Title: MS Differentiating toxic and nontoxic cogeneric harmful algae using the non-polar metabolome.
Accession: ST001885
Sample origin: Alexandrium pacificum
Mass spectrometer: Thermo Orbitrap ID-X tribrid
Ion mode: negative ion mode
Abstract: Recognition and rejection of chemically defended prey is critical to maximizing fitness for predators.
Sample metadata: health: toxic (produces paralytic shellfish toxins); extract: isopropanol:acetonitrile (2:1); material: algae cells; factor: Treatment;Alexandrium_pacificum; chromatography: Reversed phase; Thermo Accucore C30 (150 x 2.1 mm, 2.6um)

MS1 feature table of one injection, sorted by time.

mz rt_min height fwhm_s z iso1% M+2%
856.627 4.51 2.2e5 4 1 60 -
763.682 4.51 1.8e5 10 1 47 -
791.677 4.51 1.5e5 6 - - -
479.352 4.51 1.5e5 3 - - -
642.490 4.51 1.5e5 8 - - -
967.634 4.51 1.4e5 6 1 68 -
504.355 4.51 1.2e5 3 - - -
894.634 4.51 1.2e5 6 - - -
635.561 4.51 1.1e5 6 - - -
647.444 4.52 6.3e5 4 - - -
529.427 4.52 6.2e5 4 1 39 -
771.451 4.52 2.4e5 2 - - -
733.635 4.52 1.4e5 7 - - -
549.359 4.52 1.2e5 4 - - -
745.574 4.52 1.1e5 4 - - -
631.458 4.53 4.4e5 4 1 32 -
293.176 4.53 4.1e5 6 1 22 -
1269.950 4.53 3.0e5 5 1 95 -
739.515 4.53 2.1e5 4 - - -
1243.935 4.53 1.6e5 3 - - -
1485.103 4.53 1.5e5 3 1 64 -
815.514 4.53 1.3e5 7 - - -
1254.969 4.53 1.2e5 3 1 124 -
704.547 4.54 6.5e5 4 1 45 -
717.579 4.54 2.2e5 5 1 55 -
833.522 4.54 1.2e5 5 - - -
577.556 4.54 1.1e5 7 - - -
719.656 4.54 1.1e5 10 - - -
993.649 4.54 1.1e5 9 - - -
1027.566 4.54 1.1e5 4 - - -
481.463 4.55 2.3e5 9 - - -
762.566 4.55 1.9e5 6 1 39 -
751.646 4.55 1.1e5 9 - - -
675.465 4.56 6.9e5 6 1 47 12
875.553 4.56 5.8e5 4 1 53 23
840.582 4.56 5.8e5 6 1 53 15
940.614 4.56 3.0e5 6 1 66 -
1385.071 4.56 2.8e5 4 1 94 48
1297.942 4.56 2.8e5 5 1 89 40
674.467 4.56 2.3e5 6 - - -
639.484 4.56 1.4e5 6 - - -
893.630 4.56 1.4e5 9 - - -
682.526 4.56 1.1e5 4 - - -
555.441 4.56 4.7e5 6 1 35 -
953.651 4.56 4.6e5 4 1 67 -
841.656 4.56 2.5e5 7 1 59 -
691.624 4.56 2.3e5 12 - - -
495.479 4.56 1.6e5 7 - - -
1323.942 4.56 1.5e5 3 1 63 -
1271.926 4.56 1.4e5 4 1 65 -
1501.195 4.56 1.4e5 3 - - -
625.483 4.57 2.3e5 4 - - -
788.545 4.58 3.6e5 5 1 50 -
681.542 4.59 5.4e5 4 1 43 -
816.540 4.59 2.4e5 4 1 66 22
1501.139 4.59 1.4e5 3 1 101 61
774.573 4.60 3.5e5 5 1 37 -
549.490 4.60 2.5e5 9 1 44 -
763.514 4.61 7.3e5 5 1 42 30
576.499 4.61 2.4e5 3 1 35 -
1502.087 4.61 1.1e5 3 1 111 -
1110.645 4.62 7.0e5 4 1 79 23
690.492 4.62 4.4e5 4 1 32 -
798.610 4.62 4.3e5 4 1 49 12
887.520 4.62 2.6e5 5 1 49 25
612.476 4.62 1.8e5 5 1 37 33
909.517 4.62 1.4e5 5 1 56 -
844.568 4.62 1.2e5 3 - - -
742.563 4.63 3.7e5 5 1 52 -
736.483 4.63 1.9e5 3 1 49 -
783.520 4.63 1.5e5 4 1 59 -
769.468 4.63 1.4e5 6 1 47 -
650.536 4.63 1.4e5 3 1 41 -
727.496 4.64 4.6e5 6 1 35 -
665.609 4.64 2.3e5 9 1 51 -
726.500 4.64 1.1e5 6 - - -
842.555 4.65 5.3e5 5 1 57 28
702.508 4.65 5.0e5 2 - - -
824.553 4.65 4.7e5 4 1 41 11
749.492 4.65 1.9e5 4 1 59 33
637.552 4.65 1.4e5 4 1 47 -
827.528 4.65 1.3e5 5 1 68 -
823.550 4.65 1.2e5 6 - - -
759.521 4.66 3.0e5 4 1 50 -
901.566 4.66 2.6e5 4 1 43 -
873.498 4.66 2.4e5 4 1 60 -
703.496 4.66 2.2e5 4 1 42 -
774.529 4.66 1.8e5 4 - - -
707.558 4.67 7.2e5 9 - - -
644.493 4.67 5.8e5 6 1 37 -
734.519 4.67 3.1e5 4 1 42 -
802.531 4.67 2.1e5 4 - - -
1135.349 4.67 1.3e5 5 1 36 -
943.650 4.67 1.2e5 4 - - -
780.509 4.68 3.4e5 5 1 54 -
703.511 4.68 2.4e5 6 1 25 -
656.502 4.68 1.6e5 6 - - -
708.561 4.69 3.6e5 9 1 25 -
1312.085 4.69 1.9e5 4 1 52 -
663.568 4.69 1.5e5 8 1 36 -
